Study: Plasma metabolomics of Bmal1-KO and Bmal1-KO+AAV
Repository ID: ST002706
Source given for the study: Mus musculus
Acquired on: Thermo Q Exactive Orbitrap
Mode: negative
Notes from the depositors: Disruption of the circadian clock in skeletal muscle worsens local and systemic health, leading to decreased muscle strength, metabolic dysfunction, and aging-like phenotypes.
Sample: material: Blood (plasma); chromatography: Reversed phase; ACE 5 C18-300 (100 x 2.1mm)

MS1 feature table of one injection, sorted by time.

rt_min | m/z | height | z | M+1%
0.72 | 622.624 | 3.6e5 | - | -
0.72 | 620.626 | 3.4e5 | - | -
0.72 | 476.710 | 3.4e5 | - | -
0.72 | 506.707 | 3.4e5 | - | -
0.72 | 446.752 | 3.2e5 | - | -
0.72 | 406.771 | 3.0e5 | - | -
0.72 | 402.778 | 2.9e5 | - | -
0.72 | 578.646 | 2.8e5 | - | -
0.72 | 522.685 | 2.7e5 | - | -
0.72 | 520.687 | 2.7e5 | - | -
0.72 | 388.793 | 2.7e5 | - | -
0.72 | 562.668 | 2.6e5 | - | -
0.72 | 638.600 | 2.6e5 | - | -
0.72 | 564.666 | 2.6e5 | - | -
0.72 | 580.643 | 2.5e5 | - | -
0.72 | 502.713 | 2.4e5 | - | -
0.72 | 636.602 | 2.3e5 | - | -
0.72 | 444.755 | 2.3e5 | - | -
0.72 | 624.621 | 2.3e5 | - | -
0.72 | 588.676 | 2.1e5 | - | -
0.72 | 448.749 | 2.1e5 | - | -
0.72 | 532.715 | 2.0e5 | - | -
0.72 | 680.583 | 2.0e5 | - | -
0.72 | 664.606 | 2.0e5 | - | -
0.72 | 534.668 | 1.9e5 | - | -
0.72 | 550.689 | 1.9e5 | - | -
0.72 | 696.559 | 1.7e5 | - | -
0.72 | 544.697 | 1.7e5 | - | -
0.72 | 640.599 | 1.6e5 | - | -
0.72 | 582.642 | 1.5e5 | - | -
0.72 | 662.610 | 1.5e5 | - | -
0.72 | 466.727 | 1.4e5 | - | -
0.72 | 269.929 | 1.3e5 | - | -
0.73 | 334.791 | 7.6e5 | - | -
0.73 | 148.949 | 7.2e5 | - | -
0.73 | 420.749 | 7.2e5 | - | -
0.73 | 478.707 | 7.0e5 | - | -
0.73 | 480.705 | 6.7e5 | - | -
0.73 | 452.701 | 4.9e5 | - | -
0.73 | 422.746 | 4.3e5 | - | -
0.73 | 596.620 | 4.3e5 | - | -
0.73 | 394.745 | 4.2e5 | - | -
0.73 | 418.752 | 4.1e5 | - | -
0.73 | 594.622 | 3.7e5 | - | -
0.73 | 536.665 | 3.7e5 | - | -
0.73 | 396.742 | 3.4e5 | - | -
0.73 | 614.592 | 3.1e5 | - | -
0.73 | 464.730 | 3.1e5 | - | -
0.73 | 598.617 | 2.6e5 | - | -
0.73 | 654.577 | 2.1e5 | - | -
0.73 | 460.735 | 2.1e5 | - | -
0.73 | 392.748 | 2.1e5 | - | -
0.73 | 678.586 | 1.9e5 | - | -
0.73 | 424.743 | 1.8e5 | - | -
0.73 | 592.625 | 1.7e5 | - | -
0.73 | 366.784 | 1.6e5 | - | -
0.73 | 812.391 | 1.6e5 | - | -
0.73 | 616.590 | 1.3e5 | - | -
0.73 | 329.884 | 1.3e5 | - | -
0.73 | 213.967 | 1.3e5 | - | -
0.73 | 600.615 | 1.1e5 | - | -
0.73 | 712.535 | 1.1e5 | - | -
0.73 | 298.797 | 6.9e5 | - | -
0.73 | 494.682 | 6.3e5 | - | -
0.73 | 496.679 | 5.3e5 | - | -
0.73 | 586.591 | 5.3e5 | - | -
0.73 | 612.595 | 5.1e5 | - | -
0.73 | 138.921 | 4.7e5 | - | -
0.73 | 584.594 | 4.6e5 | - | -
0.73 | 454.699 | 4.3e5 | - | -
0.73 | 164.909 | 4.1e5 | - | -
0.73 | 554.637 | 4.0e5 | - | -
0.73 | 140.918 | 3.6e5 | - | -
0.73 | 340.781 | 2.5e5 | - | -
0.73 | 456.697 | 2.2e5 | - | -
0.73 | 670.553 | 1.9e5 | - | -
0.73 | 656.575 | 1.6e5 | - | -
0.73 | 838.398 | 1.5e5 | - | -
0.73 | 820.420 | 1.3e5 | - | -
0.73 | 398.739 | 1.3e5 | - | -
0.73 | 146.983 | 1.0e5 | - | -
0.73 | 350.765 | 8.2e5 | - | -
0.73 | 338.785 | 7.1e5 | - | -
0.73 | 214.836 | 7.1e5 | - | -
0.73 | 578.560 | 6.4e5 | - | -
0.73 | 154.012 | 4.8e5 | - | -
0.73 | 588.589 | 4.6e5 | - | -
0.73 | 610.597 | 4.0e5 | - | -
0.73 | 552.640 | 3.7e5 | - | -
0.73 | 492.684 | 3.1e5 | - | -
0.73 | 482.701 | 2.5e5 | - | -
0.73 | 590.586 | 2.4e5 | - | -
0.73 | 854.373 | 2.2e5 | - | -
0.73 | 824.369 | 2.2e5 | - | -
0.73 | 810.391 | 2.1e5 | - | -
0.73 | 550.643 | 2.0e5 | - | -
0.73 | 850.374 | 1.8e5 | - | -
0.73 | 720.477 | 1.8e5 | - | -
0.73 | 680.494 | 1.7e5 | - | -
0.73 | 834.401 | 1.6e5 | - | -
